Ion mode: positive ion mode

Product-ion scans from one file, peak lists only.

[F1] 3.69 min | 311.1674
>50%: 252.0942
10-50%: 189.9515 207.0242 208.0690 221.0898
<10%: 138.9915

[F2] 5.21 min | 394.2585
>50%: 54.6064 55.4938 66.3711 73.8980 76.1853 91.2848 103.1617 156.6862 217.2954 261.6717
